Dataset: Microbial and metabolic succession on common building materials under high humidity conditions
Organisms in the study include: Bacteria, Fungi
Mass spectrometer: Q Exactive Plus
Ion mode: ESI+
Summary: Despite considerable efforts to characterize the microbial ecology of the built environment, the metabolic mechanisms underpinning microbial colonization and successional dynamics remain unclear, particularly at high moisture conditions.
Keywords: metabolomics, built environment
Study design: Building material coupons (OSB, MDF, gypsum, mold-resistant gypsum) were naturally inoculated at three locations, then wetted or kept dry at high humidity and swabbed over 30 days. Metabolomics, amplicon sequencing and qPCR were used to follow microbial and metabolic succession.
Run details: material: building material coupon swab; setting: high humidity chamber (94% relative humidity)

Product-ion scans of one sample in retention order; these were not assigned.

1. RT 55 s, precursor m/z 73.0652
55.055: 259
56.011: 103
60.116: 127
73.065: 1000

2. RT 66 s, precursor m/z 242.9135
84.960: 288
108.963: 65
173.012: 39
175.064: 81
179.001: 320
182.963: 57
190.988: 31
193.075: 37
197.012: 496
200.972: 405
201.973: 177
202.056: 63
202.971: 78
203.059: 169
203.076: 30
215.024: 189
218.983: 1000
219.108: 30
219.984: 459
220.982: 157
221.069: 95

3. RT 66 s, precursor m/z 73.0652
56.965: 1000
73.065: 90

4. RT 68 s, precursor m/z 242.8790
84.960: 206
108.963: 61
160.991: 54
175.065: 82
179.001: 297
190.989: 57
197.012: 475
200.972: 396
201.973: 169
202.971: 50
203.058: 138
215.024: 195
218.983: 1000
219.984: 408
220.981: 164
221.069: 47

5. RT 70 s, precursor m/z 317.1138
84.960: 765
186.923: 265
192.911: 62
196.891: 112
202.896: 66
204.933: 115
212.905: 66
213.864: 69
214.901: 196
214.918: 1000
216.950: 97
224.900: 61
230.890: 275
230.949: 97
231.876: 113
232.874: 88
232.928: 814
240.881: 217
247.064: 72
248.900: 283
248.956: 79
252.892: 79
256.895: 79
258.892: 357
270.966: 68
276.863: 217
314.729: 61

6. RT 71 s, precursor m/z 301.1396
84.960: 1000
102.970: 83
145.017: 44
186.922: 73
190.916: 38
197.893: 152
198.889: 614
214.884: 88
214.917: 263
215.902: 219
216.900: 847
218.911: 112
232.895: 36
232.928: 250
233.106: 88
234.910: 145
236.920: 151
241.882: 37
242.879: 227
259.893: 90
260.889: 382
278.901: 98
301.140: 115

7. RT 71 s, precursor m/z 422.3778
84.960: 40
91.055: 32
186.922: 104
214.917: 1000
215.921: 43
216.950: 52
218.912: 101
230.892: 32
232.928: 823
232.950: 36
234.961: 32
236.921: 39
246.943: 31
248.900: 94
250.938: 188
362.886: 57
376.857: 35

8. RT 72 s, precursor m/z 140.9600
56.943: 50
56.965: 116
72.938: 119
82.014: 1000
84.960: 237
86.956: 190
86.964: 137
87.956: 38
95.086: 165
96.972: 46
99.936: 55
100.025: 738
101.025: 31
112.967: 115
113.964: 432
116.972: 42
117.945: 47
118.035: 30
123.955: 126

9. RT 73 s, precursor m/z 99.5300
56.965: 1000
70.013: 135
79.018: 417
82.014: 32
88.024: 216

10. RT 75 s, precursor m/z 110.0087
56.965: 1000
70.013: 235
79.018: 734
87.004: 100
88.004: 47
88.023: 373

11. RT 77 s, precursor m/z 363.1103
84.960: 63
158.928: 43
186.922: 122
192.948: 34
204.933: 46
214.917: 1000
215.922: 30
216.951: 39
232.928: 807
232.949: 39
250.939: 156
279.053: 43
291.680: 37

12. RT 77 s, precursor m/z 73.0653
55.055: 69
56.965: 1000
73.065: 153

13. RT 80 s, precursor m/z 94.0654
56.965: 88
58.998: 86
62.024: 49
67.055: 34
71.030: 755
72.028: 55
77.009: 44
80.035: 191
82.014: 170
94.065: 1000

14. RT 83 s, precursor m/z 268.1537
84.960: 219
90.021: 37
98.984: 163
136.061: 214
149.023: 118
158.929: 46
159.032: 33
177.091: 52
179.002: 31
186.922: 285
195.101: 112
204.933: 69
214.917: 1000
232.928: 868
232.950: 49
250.939: 168
251.024: 39

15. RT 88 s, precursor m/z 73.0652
50.017: 43
50.036: 52
50.987: 38
55.055: 287
56.050: 64
56.965: 1000
57.034: 43
63.342: 46
63.778: 41
73.065: 799

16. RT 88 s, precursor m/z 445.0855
73.047: 50
98.976: 129
144.981: 131
158.996: 1000
170.996: 350
174.991: 52
177.007: 196
189.007: 170
201.007: 31
205.002: 83
219.017: 436
231.018: 51
237.028: 66
249.028: 58
265.022: 222
279.037: 130
283.034: 32

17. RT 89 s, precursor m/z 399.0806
55.072: 61
56.078: 52
72.920: 55
146.997: 124
152.996: 297
158.996: 1000
162.002: 117
166.982: 87
168.001: 671
170.996: 105
174.001: 269
177.007: 272
183.007: 409
189.007: 335
192.012: 98
196.993: 148
198.012: 302
200.043: 80
204.877: 88
205.999: 81
219.018: 362
219.054: 314
233.069: 511
269.289: 66

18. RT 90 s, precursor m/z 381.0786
85.029: 71
90.022: 31
97.028: 33
114.841: 31
127.039: 34
131.018: 34
155.028: 224
158.996: 50
161.028: 44
170.033: 64
170.996: 53
174.967: 39
180.001: 38
182.034: 59
189.007: 57
191.038: 657
192.046: 69
200.044: 1000
201.051: 153
209.049: 33
211.028: 43
214.918: 120
219.017: 51
232.927: 46
240.021: 47
270.034: 43
279.054: 121
297.062: 61

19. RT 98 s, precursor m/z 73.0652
51.126: 119
51.190: 127
51.838: 147
65.426: 157
68.141: 133
73.065: 1000

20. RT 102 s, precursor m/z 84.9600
56.966: 1000
57.034: 73
67.017: 110
67.055: 129
84.960: 456

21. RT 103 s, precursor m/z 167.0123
73.065: 102
84.960: 1000
89.060: 39
102.970: 67
105.963: 69
111.021: 51
125.986: 36
149.023: 136

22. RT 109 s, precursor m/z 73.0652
55.055: 193
59.414: 112
73.065: 1000

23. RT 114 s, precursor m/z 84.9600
56.966: 1000
67.017: 199
67.055: 310
84.960: 875

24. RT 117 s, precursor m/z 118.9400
56.965: 77
72.938: 140
90.948: 98
91.055: 1000
100.112: 34
118.943: 31

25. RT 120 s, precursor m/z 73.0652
50.639: 203
52.606: 166
55.055: 262
55.695: 167
56.070: 180
62.804: 168
73.065: 1000

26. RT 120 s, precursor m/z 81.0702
56.965: 71
66.057: 57
70.048: 59
79.055: 736
81.070: 1000

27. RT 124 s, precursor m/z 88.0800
56.965: 35
60.081: 47
70.066: 214
72.045: 182
88.076: 1000

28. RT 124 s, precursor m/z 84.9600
56.965: 1000
67.017: 186
67.055: 192
69.035: 146
84.960: 130

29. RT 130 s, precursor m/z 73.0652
55.055: 454
56.050: 109
56.966: 90
63.995: 49
67.713: 60
73.065: 1000

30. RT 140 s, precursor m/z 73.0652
55.055: 141
66.252: 109
73.065: 1000

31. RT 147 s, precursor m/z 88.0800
56.965: 193
70.066: 204
70.100: 39
72.045: 108
88.076: 1000

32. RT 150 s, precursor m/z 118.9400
56.943: 48
57.071: 38
72.938: 200
90.948: 159
91.055: 1000
118.943: 38

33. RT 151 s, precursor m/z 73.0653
50.389: 56
51.500: 58
55.055: 463
55.556: 54
56.050: 98
60.261: 56
73.065: 1000

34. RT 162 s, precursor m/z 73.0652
55.055: 458
55.575: 46
56.050: 122
56.744: 49
59.725: 47
59.814: 47
60.265: 41
73.065: 1000

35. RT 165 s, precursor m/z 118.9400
56.943: 38
57.071: 36
72.938: 184
90.948: 112
91.055: 1000
92.058: 62
118.943: 68

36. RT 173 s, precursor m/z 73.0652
51.496: 91
55.055: 402
55.466: 79
56.050: 163
65.941: 72
73.065: 1000

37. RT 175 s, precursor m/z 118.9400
56.943: 33
72.938: 210
90.948: 161
91.055: 1000

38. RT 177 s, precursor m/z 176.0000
128.951: 34
149.023: 1000
157.990: 111
176.001: 246

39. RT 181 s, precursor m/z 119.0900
56.943: 36
72.938: 213
90.948: 147
91.054: 1000
92.058: 57

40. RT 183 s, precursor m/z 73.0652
52.485: 207
58.479: 183
66.056: 169
73.065: 1000

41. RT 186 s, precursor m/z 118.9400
56.943: 31
72.938: 179
90.948: 113
91.055: 1000

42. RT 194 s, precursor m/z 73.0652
50.637: 80
52.087: 76
53.941: 76
55.055: 185
56.050: 181
57.347: 74
66.054: 111
67.005: 96
69.622: 79
70.021: 83
71.557: 100
73.065: 1000

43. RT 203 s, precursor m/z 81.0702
67.887: 55
79.055: 609
81.070: 1000

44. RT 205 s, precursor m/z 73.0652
50.364: 81
55.055: 186
56.050: 103
73.065: 1000

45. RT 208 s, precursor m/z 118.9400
56.943: 45
72.938: 225
90.948: 180
91.055: 1000
118.943: 39

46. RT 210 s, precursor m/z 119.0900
56.943: 70
72.938: 240
78.997: 31
90.948: 188
91.055: 1000
92.058: 65
97.008: 64

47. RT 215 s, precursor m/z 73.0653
50.788: 132
55.055: 211
69.889: 169
73.065: 1000

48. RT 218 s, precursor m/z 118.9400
56.943: 33
72.938: 189
90.948: 150
91.054: 1000
118.942: 55

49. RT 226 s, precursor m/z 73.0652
50.637: 166
54.007: 145
55.055: 385
59.145: 133
60.264: 144
62.038: 131
62.308: 154
70.585: 151
73.065: 1000

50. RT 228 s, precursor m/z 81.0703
56.067: 50
67.068: 57
79.055: 661
81.070: 1000

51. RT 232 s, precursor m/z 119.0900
56.943: 32
72.938: 190
78.998: 57
90.948: 95
91.055: 1000
102.013: 58
